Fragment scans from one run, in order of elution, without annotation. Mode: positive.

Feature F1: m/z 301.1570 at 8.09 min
```
m/z:91.055 ab:515
m/z:121.013 ab:238
m/z:136.116 ab:280
m/z:137.062 ab:245
m/z:164.930 ab:297
m/z:165.979 ab:1000
m/z:181.051 ab:232
m/z:193.084 ab:249
m/z:212.231 ab:524
m/z:212.245 ab:391
m/z:218.927 ab:268
m/z:223.110 ab:278
m/z:240.232 ab:730
m/z:245.078 ab:430
```

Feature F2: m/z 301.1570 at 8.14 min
```
m/z:85.103 ab:503
m/z:91.053 ab:526
m/z:97.100 ab:415
m/z:136.933 ab:382
m/z:137.006 ab:352
m/z:171.122 ab:237
m/z:179.037 ab:244
m/z:197.099 ab:359
m/z:212.237 ab:1000
m/z:213.243 ab:342
m/z:218.927 ab:407
m/z:245.138 ab:375
m/z:286.144 ab:338
m/z:301.159 ab:502
```

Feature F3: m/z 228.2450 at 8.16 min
```
m/z:74.061 ab:288
m/z:88.077 ab:1000
m/z:102.092 ab:817
m/z:116.108 ab:236
m/z:130.123 ab:193
```

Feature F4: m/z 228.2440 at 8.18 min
```
m/z:74.062 ab:472
m/z:88.075 ab:807
m/z:88.083 ab:536
m/z:89.078 ab:272
m/z:95.086 ab:364
m/z:101.967 ab:306
m/z:102.090 ab:1000
m/z:107.133 ab:325
m/z:116.105 ab:458
m/z:144.136 ab:342
m/z:148.910 ab:321
m/z:174.130 ab:465
m/z:188.096 ab:448
m/z:204.897 ab:307
```

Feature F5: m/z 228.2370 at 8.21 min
```
m/z:57.069 ab:213
m/z:81.070 ab:292
m/z:88.076 ab:1000
m/z:89.085 ab:219
m/z:101.967 ab:461
m/z:102.092 ab:326
m/z:116.109 ab:626
m/z:130.118 ab:307
m/z:144.140 ab:217
m/z:148.899 ab:487
m/z:148.914 ab:624
m/z:149.071 ab:319
m/z:175.158 ab:268
m/z:189.939 ab:378
```

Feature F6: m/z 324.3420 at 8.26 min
```
m/z:284.296 ab:1000
```

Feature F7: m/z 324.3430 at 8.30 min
```
m/z:57.069 ab:69
m/z:69.070 ab:112
m/z:83.084 ab:118
m/z:116.113 ab:71
m/z:125.094 ab:66
m/z:182.120 ab:69
m/z:210.187 ab:89
m/z:237.808 ab:132
m/z:245.888 ab:80
m/z:267.193 ab:67
m/z:282.315 ab:106
m/z:283.236 ab:130
m/z:284.267 ab:76
m/z:284.298 ab:1000
```

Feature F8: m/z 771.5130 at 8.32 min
```
m/z:184.073 ab:844
m/z:195.002 ab:1000
```

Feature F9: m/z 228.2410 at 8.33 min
```
m/z:72.047 ab:513
m/z:81.074 ab:551
m/z:85.095 ab:404
m/z:86.104 ab:609
m/z:101.966 ab:506
m/z:132.097 ab:365
m/z:148.909 ab:723
m/z:149.098 ab:404
m/z:149.135 ab:679
m/z:151.039 ab:340
m/z:158.107 ab:1000
m/z:188.044 ab:718
m/z:189.937 ab:829
m/z:226.128 ab:480
```

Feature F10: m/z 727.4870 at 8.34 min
```
m/z:177.115 ab:1000
```

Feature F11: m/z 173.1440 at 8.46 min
```
m/z:92.036 ab:136
m/z:105.070 ab:118
m/z:106.053 ab:62
m/z:107.055 ab:106
m/z:113.006 ab:85
m/z:127.077 ab:143
m/z:131.087 ab:1000
m/z:132.080 ab:120
m/z:133.065 ab:76
m/z:148.087 ab:119
m/z:149.025 ab:272
m/z:158.074 ab:166
m/z:158.954 ab:146
m/z:161.083 ab:62
```

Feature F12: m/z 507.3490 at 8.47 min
```
m/z:177.000 ab:107
m/z:195.002 ab:201
m/z:249.091 ab:68
m/z:313.275 ab:102
m/z:371.162 ab:1000
m/z:372.152 ab:80
m/z:385.113 ab:137
m/z:387.137 ab:66
m/z:415.222 ab:75
m/z:424.150 ab:436
m/z:425.150 ab:555
m/z:426.139 ab:790
m/z:427.141 ab:243
m/z:428.140 ab:122
```

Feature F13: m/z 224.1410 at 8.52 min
```
m/z:58.066 ab:42
m/z:79.054 ab:87
m/z:91.055 ab:30
m/z:93.070 ab:341
m/z:99.970 ab:36
m/z:100.112 ab:115
m/z:101.950 ab:43
m/z:101.965 ab:30
m/z:119.048 ab:70
m/z:121.065 ab:325
m/z:165.055 ab:1000
m/z:166.054 ab:86
m/z:166.065 ab:46
m/z:207.036 ab:32
```

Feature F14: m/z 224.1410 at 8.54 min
```
m/z:58.065 ab:20
m/z:60.080 ab:38
m/z:79.056 ab:107
m/z:83.086 ab:19
m/z:93.070 ab:318
m/z:100.113 ab:71
m/z:101.965 ab:20
m/z:119.052 ab:43
m/z:121.066 ab:251
m/z:122.071 ab:29
m/z:147.085 ab:21
m/z:165.056 ab:1000
m/z:166.061 ab:89
m/z:182.959 ab:20
```

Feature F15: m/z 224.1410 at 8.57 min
```
m/z:58.065 ab:63
m/z:60.080 ab:39
m/z:79.055 ab:116
m/z:93.071 ab:396
m/z:95.084 ab:31
m/z:100.114 ab:62
m/z:101.948 ab:46
m/z:101.968 ab:31
m/z:121.065 ab:321
m/z:122.069 ab:51
m/z:147.078 ab:114
m/z:165.055 ab:1000
m/z:166.058 ab:156
m/z:182.963 ab:36
```

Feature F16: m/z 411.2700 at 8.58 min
```
m/z:125.095 ab:13
m/z:144.074 ab:19
m/z:158.087 ab:13
m/z:175.106 ab:20
m/z:259.055 ab:14
m/z:330.210 ab:14
m/z:347.713 ab:13
m/z:369.131 ab:15
m/z:371.113 ab:11
m/z:371.165 ab:1000
m/z:372.167 ab:201
m/z:373.160 ab:48
m/z:374.158 ab:20
m/z:397.311 ab:12
```

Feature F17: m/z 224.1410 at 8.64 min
```
m/z:79.054 ab:53
m/z:91.055 ab:44
m/z:93.071 ab:332
m/z:99.967 ab:17
m/z:100.113 ab:74
m/z:101.952 ab:24
m/z:101.965 ab:29
m/z:119.051 ab:17
m/z:121.066 ab:259
m/z:122.068 ab:24
m/z:137.964 ab:19
m/z:165.056 ab:1000
m/z:165.115 ab:22
m/z:166.058 ab:74
```

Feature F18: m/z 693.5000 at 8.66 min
```
m/z:371.159 ab:1000
```

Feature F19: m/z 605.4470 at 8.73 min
```
m/z:227.139 ab:85
m/z:305.244 ab:95
m/z:341.039 ab:100
m/z:371.165 ab:548
m/z:371.185 ab:160
m/z:372.170 ab:104
m/z:379.283 ab:1000
m/z:380.281 ab:206
m/z:482.100 ab:90
m/z:483.088 ab:120
```

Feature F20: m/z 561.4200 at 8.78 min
```
m/z:133.086 ab:97
m/z:137.064 ab:181
m/z:195.931 ab:98
m/z:283.266 ab:160
m/z:299.312 ab:161
m/z:400.350 ab:95
m/z:401.138 ab:196
m/z:440.143 ab:182
m/z:481.095 ab:1000
m/z:482.096 ab:89
m/z:483.106 ab:190
m/z:499.089 ab:114
m/z:522.122 ab:115
m/z:544.407 ab:127
```

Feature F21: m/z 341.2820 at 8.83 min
```
m/z:95.083 ab:68
m/z:106.088 ab:102
m/z:240.231 ab:1000
m/z:241.238 ab:99
m/z:259.114 ab:77
m/z:282.283 ab:131
m/z:283.264 ab:119
m/z:295.074 ab:100
m/z:296.292 ab:195
m/z:298.277 ab:79
m/z:299.280 ab:133
m/z:301.074 ab:203
m/z:303.052 ab:87
m/z:303.250 ab:80
```

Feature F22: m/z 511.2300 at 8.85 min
```
m/z:371.151 ab:1000
m/z:372.165 ab:960
```

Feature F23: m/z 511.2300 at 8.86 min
```
m/z:339.285 ab:428
m/z:371.160 ab:1000
```

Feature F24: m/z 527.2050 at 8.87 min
```
m/z:164.893 ab:45
m/z:180.902 ab:49
m/z:353.199 ab:51
m/z:365.146 ab:514
m/z:366.138 ab:45
m/z:366.156 ab:126
m/z:406.175 ab:68
m/z:410.293 ab:44
m/z:447.156 ab:44
m/z:487.230 ab:1000
m/z:488.225 ab:211
m/z:488.267 ab:47
m/z:493.279 ab:59
m/z:510.362 ab:51
```

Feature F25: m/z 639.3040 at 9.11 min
```
m/z:129.052 ab:380
m/z:133.087 ab:624
m/z:142.951 ab:354
m/z:283.260 ab:821
m/z:357.352 ab:371
m/z:385.358 ab:363
m/z:542.869 ab:376
m/z:543.094 ab:356
m/z:556.262 ab:354
m/z:565.236 ab:331
m/z:577.535 ab:332
m/z:579.271 ab:1000
m/z:622.399 ab:350
m/z:623.504 ab:867
```

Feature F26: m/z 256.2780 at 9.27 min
```
m/z:88.077 ab:988
m/z:102.093 ab:1000
m/z:116.105 ab:308
m/z:118.918 ab:261
m/z:136.929 ab:340
m/z:189.142 ab:281
```

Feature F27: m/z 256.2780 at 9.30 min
```
m/z:57.075 ab:203
m/z:62.058 ab:287
m/z:74.061 ab:393
m/z:81.034 ab:212
m/z:88.076 ab:1000
m/z:95.085 ab:275
m/z:95.967 ab:221
m/z:102.094 ab:657
m/z:136.933 ab:490
m/z:165.177 ab:212
m/z:186.943 ab:220
m/z:240.270 ab:309
m/z:254.312 ab:236
```

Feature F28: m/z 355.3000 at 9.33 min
```
m/z:296.296 ab:924
m/z:336.325 ab:1000
```

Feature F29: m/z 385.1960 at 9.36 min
```
m/z:105.072 ab:574
m/z:121.103 ab:321
m/z:164.935 ab:644
m/z:172.103 ab:358
m/z:191.067 ab:297
m/z:199.144 ab:350
m/z:297.282 ab:382
m/z:324.328 ab:967
m/z:325.330 ab:630
m/z:343.134 ab:1000
m/z:345.224 ab:775
m/z:348.244 ab:317
m/z:352.349 ab:674
m/z:368.394 ab:845
```

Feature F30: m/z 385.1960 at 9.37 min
```
m/z:67.924 ab:169
m/z:105.070 ab:442
m/z:111.081 ab:189
m/z:164.931 ab:234
m/z:246.063 ab:187
m/z:247.243 ab:375
m/z:266.879 ab:172
m/z:310.239 ab:198
m/z:324.326 ab:1000
m/z:325.323 ab:260
m/z:327.077 ab:214
m/z:343.130 ab:282
m/z:347.209 ab:271
m/z:368.803 ab:178
```

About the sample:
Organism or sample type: Camellia sinensis
Study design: Interlaboratory comparison of untargeted mass spectrometry data on green tea samples. Tea samples were each analysed in triplicate to assess sources of variability between labs and instruments.
Sample: material: green tea
Study: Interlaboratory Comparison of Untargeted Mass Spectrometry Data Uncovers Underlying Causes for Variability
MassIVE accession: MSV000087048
